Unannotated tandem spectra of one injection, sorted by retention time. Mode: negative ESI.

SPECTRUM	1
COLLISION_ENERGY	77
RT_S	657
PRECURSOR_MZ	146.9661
Peak m/z, Rel. Int.
45.994, 3
61.988, 100

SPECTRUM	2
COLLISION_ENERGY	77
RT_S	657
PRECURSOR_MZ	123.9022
Peak m/z, Rel. Int.
67.867, 9
68.785, 8
74.046, 8
80.637, 10
99.557, 9
123.902, 100

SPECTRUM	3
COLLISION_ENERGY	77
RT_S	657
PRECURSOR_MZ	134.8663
Peak m/z, Rel. Int.
49.072, 4
99.926, 43
134.866, 100

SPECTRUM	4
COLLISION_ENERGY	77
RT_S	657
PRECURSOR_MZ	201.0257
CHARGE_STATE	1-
Peak m/z, Rel. Int.
59.014, 100
157.036, 6
201.026, 6

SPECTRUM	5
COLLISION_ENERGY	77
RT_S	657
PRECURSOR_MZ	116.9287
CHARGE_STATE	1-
Peak m/z, Rel. Int.
42.597, 2
43.420, 2
44.774, 2
71.180, 2
73.030, 5
99.926, 38
116.929, 100

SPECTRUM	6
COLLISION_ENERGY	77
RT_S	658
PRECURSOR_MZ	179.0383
Peak m/z, Rel. Int.
43.424, 85
46.374, 82
63.827, 100
72.340, 85
77.193, 81
82.023, 86

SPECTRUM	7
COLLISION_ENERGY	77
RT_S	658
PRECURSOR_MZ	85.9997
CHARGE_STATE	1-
Peak m/z, Rel. Int.
50.420, 44
58.301, 36
68.111, 33
73.892, 36
75.956, 35
81.168, 35
84.169, 43
86.000, 100

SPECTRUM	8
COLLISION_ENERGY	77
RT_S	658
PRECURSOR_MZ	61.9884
Peak m/z, Rel. Int.
45.994, 7
61.988, 100

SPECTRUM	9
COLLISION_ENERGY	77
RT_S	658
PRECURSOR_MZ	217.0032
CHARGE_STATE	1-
Peak m/z, Rel. Int.
59.014, 100
174.993, 28
217.003, 7

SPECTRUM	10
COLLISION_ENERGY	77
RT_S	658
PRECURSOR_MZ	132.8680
Peak m/z, Rel. Int.
48.702, 5
53.661, 5
95.527, 5
132.868, 100

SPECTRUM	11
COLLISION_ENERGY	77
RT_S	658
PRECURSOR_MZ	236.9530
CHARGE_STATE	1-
Peak m/z, Rel. Int.
59.014, 10
99.926, 41
116.929, 100
176.157, 11
177.904, 9

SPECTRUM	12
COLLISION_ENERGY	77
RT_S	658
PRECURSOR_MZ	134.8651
Peak m/z, Rel. Int.
56.310, 5
64.615, 5
99.926, 49
122.430, 5
134.866, 100

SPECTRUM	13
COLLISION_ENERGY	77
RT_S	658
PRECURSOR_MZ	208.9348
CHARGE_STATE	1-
Peak m/z, Rel. Int.
57.021, 74
84.554, 77
96.740, 75
124.727, 100
138.461, 72

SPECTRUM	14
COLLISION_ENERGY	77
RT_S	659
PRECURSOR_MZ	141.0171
Peak m/z, Rel. Int.
59.014, 100

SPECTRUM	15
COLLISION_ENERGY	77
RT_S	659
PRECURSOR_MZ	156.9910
Peak m/z, Rel. Int.
59.014, 100
99.063, 6
148.813, 6

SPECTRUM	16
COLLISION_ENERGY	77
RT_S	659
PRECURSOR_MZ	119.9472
Peak m/z, Rel. Int.
60.016, 9
61.988, 100

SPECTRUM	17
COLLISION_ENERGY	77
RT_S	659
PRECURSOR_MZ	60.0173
Peak m/z, Rel. Int.
60.017, 100

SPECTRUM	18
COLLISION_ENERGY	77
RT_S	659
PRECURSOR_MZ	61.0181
Peak m/z, Rel. Int.
60.059, 1
61.018, 100

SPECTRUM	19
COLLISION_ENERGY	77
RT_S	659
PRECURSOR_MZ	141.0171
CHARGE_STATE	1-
Peak m/z, Rel. Int.
59.014, 82
60.017, 100
79.914, 26
103.469, 24
116.673, 23

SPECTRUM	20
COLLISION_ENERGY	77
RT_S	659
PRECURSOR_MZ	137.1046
Peak m/z, Rel. Int.
53.031, 15
86.047, 15
92.031, 17
99.926, 62
137.104, 100

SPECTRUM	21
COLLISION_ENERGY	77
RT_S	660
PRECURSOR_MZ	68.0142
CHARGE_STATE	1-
Peak m/z, Rel. Int.
41.943, 16
45.640, 15
50.004, 46
54.447, 14
68.014, 100

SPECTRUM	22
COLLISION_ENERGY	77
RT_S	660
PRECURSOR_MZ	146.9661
Peak m/z, Rel. Int.
45.994, 4
61.988, 100

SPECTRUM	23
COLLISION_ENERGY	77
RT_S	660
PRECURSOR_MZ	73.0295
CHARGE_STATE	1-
Peak m/z, Rel. Int.
60.232, 6
73.030, 100

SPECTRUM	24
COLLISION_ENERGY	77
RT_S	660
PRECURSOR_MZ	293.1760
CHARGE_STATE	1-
Peak m/z, Rel. Int.
79.029, 11
220.147, 56
221.155, 100
236.107, 42
245.752, 11

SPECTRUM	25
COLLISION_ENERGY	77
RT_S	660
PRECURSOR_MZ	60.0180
Peak m/z, Rel. Int.
60.017, 100

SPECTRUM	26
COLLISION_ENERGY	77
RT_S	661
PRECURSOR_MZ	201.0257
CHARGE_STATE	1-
Peak m/z, Rel. Int.
59.014, 100
157.037, 6
201.026, 8

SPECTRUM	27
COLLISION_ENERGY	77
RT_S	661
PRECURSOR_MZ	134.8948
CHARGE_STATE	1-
Peak m/z, Rel. Int.
99.926, 14
134.895, 100

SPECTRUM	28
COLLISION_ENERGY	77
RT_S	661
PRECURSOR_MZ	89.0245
Peak m/z, Rel. Int.
43.019, 49
89.025, 100

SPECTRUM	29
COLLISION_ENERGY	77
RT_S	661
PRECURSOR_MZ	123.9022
Peak m/z, Rel. Int.
42.992, 9
73.474, 10
97.612, 10
123.902, 100

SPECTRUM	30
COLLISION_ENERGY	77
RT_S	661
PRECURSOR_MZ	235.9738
Peak m/z, Rel. Int.
59.014, 100
88.165, 33
99.828, 27
186.183, 30
191.196, 28

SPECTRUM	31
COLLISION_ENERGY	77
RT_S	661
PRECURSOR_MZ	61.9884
Peak m/z, Rel. Int.
45.994, 6
61.988, 100

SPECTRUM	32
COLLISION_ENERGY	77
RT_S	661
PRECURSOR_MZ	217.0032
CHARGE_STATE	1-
Peak m/z, Rel. Int.
59.014, 100
174.993, 28
217.004, 6

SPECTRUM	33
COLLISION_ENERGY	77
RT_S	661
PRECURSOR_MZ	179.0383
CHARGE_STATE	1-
Peak m/z, Rel. Int.
40.842, 77
52.203, 87
62.900, 88
68.744, 100
90.691, 86

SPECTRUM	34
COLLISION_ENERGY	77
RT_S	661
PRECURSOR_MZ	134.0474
Peak m/z, Rel. Int.
51.657, 11
59.395, 12
69.250, 10
80.965, 21
92.369, 17
134.047, 100

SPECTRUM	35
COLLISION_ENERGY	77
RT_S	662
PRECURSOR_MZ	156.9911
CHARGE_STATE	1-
Peak m/z, Rel. Int.
59.014, 100
92.870, 5

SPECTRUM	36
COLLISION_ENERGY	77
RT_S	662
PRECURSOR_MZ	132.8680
Peak m/z, Rel. Int.
60.890, 5
115.004, 7
132.868, 100

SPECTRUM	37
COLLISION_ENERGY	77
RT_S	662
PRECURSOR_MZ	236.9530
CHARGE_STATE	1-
Peak m/z, Rel. Int.
59.014, 12
69.600, 12
99.926, 40
116.929, 100
183.630, 11

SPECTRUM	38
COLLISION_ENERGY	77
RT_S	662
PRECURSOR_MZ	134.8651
Peak m/z, Rel. Int.
99.926, 46
116.931, 4
134.866, 100

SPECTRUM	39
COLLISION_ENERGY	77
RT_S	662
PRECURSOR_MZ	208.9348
Peak m/z, Rel. Int.
72.897, 85
100.933, 86
114.917, 100
137.977, 90

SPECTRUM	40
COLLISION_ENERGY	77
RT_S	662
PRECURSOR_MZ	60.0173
Peak m/z, Rel. Int.
59.014, 1
60.017, 100

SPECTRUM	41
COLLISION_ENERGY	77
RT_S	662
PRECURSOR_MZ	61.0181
Peak m/z, Rel. Int.
47.905, 1
61.018, 100

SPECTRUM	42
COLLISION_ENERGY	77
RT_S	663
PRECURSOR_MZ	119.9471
Peak m/z, Rel. Int.
61.988, 100
72.048, 12
73.928, 11
99.063, 11

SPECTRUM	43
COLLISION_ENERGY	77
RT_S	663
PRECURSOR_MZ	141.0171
Peak m/z, Rel. Int.
59.014, 100

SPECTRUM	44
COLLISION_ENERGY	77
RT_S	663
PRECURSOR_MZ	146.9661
Peak m/z, Rel. Int.
45.993, 5
61.988, 100

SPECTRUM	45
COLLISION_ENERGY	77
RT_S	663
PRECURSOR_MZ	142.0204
Peak m/z, Rel. Int.
40.644, 25
44.101, 29
48.135, 28
59.014, 83
60.017, 100
68.706, 24
88.542, 25
135.271, 27

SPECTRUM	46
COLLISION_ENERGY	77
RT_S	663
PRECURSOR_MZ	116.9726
Peak m/z, Rel. Int.
73.030, 8
99.926, 100

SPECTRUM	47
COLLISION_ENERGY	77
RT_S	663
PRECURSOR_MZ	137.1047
Peak m/z, Rel. Int.
41.990, 20
99.926, 60
137.105, 100

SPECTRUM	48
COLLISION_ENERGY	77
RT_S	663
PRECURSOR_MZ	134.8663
Peak m/z, Rel. Int.
86.973, 5
99.926, 47
134.866, 100

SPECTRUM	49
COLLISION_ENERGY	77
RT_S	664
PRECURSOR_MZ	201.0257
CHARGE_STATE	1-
Peak m/z, Rel. Int.
59.014, 100
157.036, 8
201.026, 5

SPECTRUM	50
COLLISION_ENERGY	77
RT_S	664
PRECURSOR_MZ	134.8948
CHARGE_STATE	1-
Peak m/z, Rel. Int.
45.067, 1
97.012, 1
99.926, 12
134.895, 100

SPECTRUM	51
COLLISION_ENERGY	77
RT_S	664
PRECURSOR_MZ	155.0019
Peak m/z, Rel. Int.
144.595, 100

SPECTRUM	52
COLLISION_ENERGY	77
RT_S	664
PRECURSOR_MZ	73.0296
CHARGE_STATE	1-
Peak m/z, Rel. Int.
73.030, 100

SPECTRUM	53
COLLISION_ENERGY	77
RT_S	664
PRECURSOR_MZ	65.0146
Peak m/z, Rel. Int.
40.227, 5
65.015, 100

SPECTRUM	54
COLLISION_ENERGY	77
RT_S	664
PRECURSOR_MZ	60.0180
Peak m/z, Rel. Int.
60.017, 100

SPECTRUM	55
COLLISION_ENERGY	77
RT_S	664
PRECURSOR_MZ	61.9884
Peak m/z, Rel. Int.
45.994, 7
61.988, 100

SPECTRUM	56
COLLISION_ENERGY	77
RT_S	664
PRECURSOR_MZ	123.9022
Peak m/z, Rel. Int.
43.028, 8
57.505, 9
109.803, 7
123.902, 100

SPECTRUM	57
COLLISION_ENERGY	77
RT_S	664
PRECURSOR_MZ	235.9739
Peak m/z, Rel. Int.
59.014, 100
71.155, 32
77.239, 29
185.498, 30

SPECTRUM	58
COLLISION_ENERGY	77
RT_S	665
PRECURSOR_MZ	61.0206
Peak m/z, Rel. Int.
61.018, 100

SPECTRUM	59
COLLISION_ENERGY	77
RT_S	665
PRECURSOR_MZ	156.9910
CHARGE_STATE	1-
Peak m/z, Rel. Int.
43.998, 6
44.048, 6
59.014, 100

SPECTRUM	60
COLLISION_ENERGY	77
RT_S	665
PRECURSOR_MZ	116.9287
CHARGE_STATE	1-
Peak m/z, Rel. Int.
64.078, 2
73.030, 4
99.926, 28
116.929, 100

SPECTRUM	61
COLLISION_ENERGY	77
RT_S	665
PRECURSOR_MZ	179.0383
Peak m/z, Rel. Int.
44.420, 82
50.878, 100
103.863, 85
137.203, 93
164.320, 86

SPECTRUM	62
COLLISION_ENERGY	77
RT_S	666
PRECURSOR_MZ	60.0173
Peak m/z, Rel. Int.
60.017, 100

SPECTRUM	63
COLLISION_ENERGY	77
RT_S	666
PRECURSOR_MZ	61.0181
Peak m/z, Rel. Int.
61.018, 100

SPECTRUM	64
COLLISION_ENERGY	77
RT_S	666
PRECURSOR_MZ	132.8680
Peak m/z, Rel. Int.
64.921, 3
86.082, 3
132.868, 100

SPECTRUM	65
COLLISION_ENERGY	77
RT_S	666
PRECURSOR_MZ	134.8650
Peak m/z, Rel. Int.
97.932, 5
99.926, 54
134.866, 100

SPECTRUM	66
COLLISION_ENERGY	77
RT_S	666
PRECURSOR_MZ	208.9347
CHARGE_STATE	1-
Peak m/z, Rel. Int.
68.986, 100
73.621, 88
118.584, 85
169.445, 82

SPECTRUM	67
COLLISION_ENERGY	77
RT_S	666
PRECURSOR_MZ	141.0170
Peak m/z, Rel. Int.
59.014, 100

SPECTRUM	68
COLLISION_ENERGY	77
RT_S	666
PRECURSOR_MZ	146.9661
Peak m/z, Rel. Int.
45.994, 4
61.988, 100

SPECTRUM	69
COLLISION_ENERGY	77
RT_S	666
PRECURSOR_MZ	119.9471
Peak m/z, Rel. Int.
50.057, 9
55.904, 10
56.899, 9
61.988, 100
78.922, 10

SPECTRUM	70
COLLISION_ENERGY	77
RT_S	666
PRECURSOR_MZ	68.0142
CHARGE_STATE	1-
Peak m/z, Rel. Int.
44.570, 19
50.004, 61
68.014, 100

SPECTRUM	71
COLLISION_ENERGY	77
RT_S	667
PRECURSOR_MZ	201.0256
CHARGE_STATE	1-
Peak m/z, Rel. Int.
59.014, 100
157.036, 6
201.026, 11

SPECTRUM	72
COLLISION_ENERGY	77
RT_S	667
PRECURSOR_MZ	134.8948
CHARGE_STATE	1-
Peak m/z, Rel. Int.
45.649, 1
55.166, 1
69.262, 1
70.369, 1
75.771, 1
99.926, 16
134.895, 100

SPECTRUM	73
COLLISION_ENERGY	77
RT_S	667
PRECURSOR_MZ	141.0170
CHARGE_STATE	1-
Peak m/z, Rel. Int.
43.965, 27
59.014, 100
60.017, 66
71.880, 23

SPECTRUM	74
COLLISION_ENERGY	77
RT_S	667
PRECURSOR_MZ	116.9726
Peak m/z, Rel. Int.
66.945, 7
73.030, 11
99.926, 100

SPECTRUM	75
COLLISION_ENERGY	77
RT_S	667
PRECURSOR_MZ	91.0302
Peak m/z, Rel. Int.
40.611, 41
41.259, 42
50.004, 51
50.208, 41
67.170, 47
79.255, 37
91.030, 100

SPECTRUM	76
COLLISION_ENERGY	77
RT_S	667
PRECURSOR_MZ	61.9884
Peak m/z, Rel. Int.
45.994, 7
61.988, 100

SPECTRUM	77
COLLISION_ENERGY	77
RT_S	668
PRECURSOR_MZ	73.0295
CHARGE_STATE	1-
Peak m/z, Rel. Int.
49.568, 7
73.030, 100

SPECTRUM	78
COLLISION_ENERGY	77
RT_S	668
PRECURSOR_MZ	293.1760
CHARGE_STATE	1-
Peak m/z, Rel. Int.
165.932, 11
220.147, 56
221.155, 100
236.106, 68
268.731, 11

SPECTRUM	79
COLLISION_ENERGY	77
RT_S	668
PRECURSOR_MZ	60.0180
Peak m/z, Rel. Int.
59.014, 1
60.017, 100

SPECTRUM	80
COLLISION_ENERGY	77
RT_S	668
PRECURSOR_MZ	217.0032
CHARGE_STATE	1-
Peak m/z, Rel. Int.
59.014, 100
174.993, 31
217.004, 9

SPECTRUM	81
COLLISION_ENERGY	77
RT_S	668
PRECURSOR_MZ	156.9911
Peak m/z, Rel. Int.
59.014, 100
97.246, 6
138.670, 6
146.172, 6
147.791, 5

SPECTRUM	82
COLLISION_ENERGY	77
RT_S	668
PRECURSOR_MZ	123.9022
Peak m/z, Rel. Int.
43.641, 8
43.827, 9
47.500, 8
52.930, 8
73.797, 8
123.902, 100

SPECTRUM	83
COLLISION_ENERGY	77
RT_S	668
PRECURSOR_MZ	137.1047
Peak m/z, Rel. Int.
94.980, 21
99.926, 69
137.105, 100

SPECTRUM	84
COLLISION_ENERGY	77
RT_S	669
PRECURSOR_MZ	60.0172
Peak m/z, Rel. Int.
60.017, 100

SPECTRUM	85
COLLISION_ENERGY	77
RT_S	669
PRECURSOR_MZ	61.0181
Peak m/z, Rel. Int.
61.018, 100

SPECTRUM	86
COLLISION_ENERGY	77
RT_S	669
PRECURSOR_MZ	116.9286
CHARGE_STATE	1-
Peak m/z, Rel. Int.
73.029, 4
99.926, 36
103.872, 2
116.929, 100

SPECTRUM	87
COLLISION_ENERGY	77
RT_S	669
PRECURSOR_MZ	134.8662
Peak m/z, Rel. Int.
46.967, 5
99.926, 65
134.866, 100

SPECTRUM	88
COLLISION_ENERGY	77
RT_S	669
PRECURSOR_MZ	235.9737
Peak m/z, Rel. Int.
51.748, 25
59.014, 100
86.768, 26
135.431, 26

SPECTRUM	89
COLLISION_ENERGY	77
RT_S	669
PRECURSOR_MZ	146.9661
Peak m/z, Rel. Int.
61.988, 100

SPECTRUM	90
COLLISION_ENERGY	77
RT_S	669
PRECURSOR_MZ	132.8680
Peak m/z, Rel. Int.
45.884, 5
60.780, 5
62.707, 4
80.710, 5
82.426, 5
132.868, 100

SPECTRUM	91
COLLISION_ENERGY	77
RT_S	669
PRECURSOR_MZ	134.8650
Peak m/z, Rel. Int.
99.926, 45
134.866, 100

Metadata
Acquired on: Thermo Orbitrap Exploris 240
Run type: blank
Sample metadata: material: Bacterial cells
Project: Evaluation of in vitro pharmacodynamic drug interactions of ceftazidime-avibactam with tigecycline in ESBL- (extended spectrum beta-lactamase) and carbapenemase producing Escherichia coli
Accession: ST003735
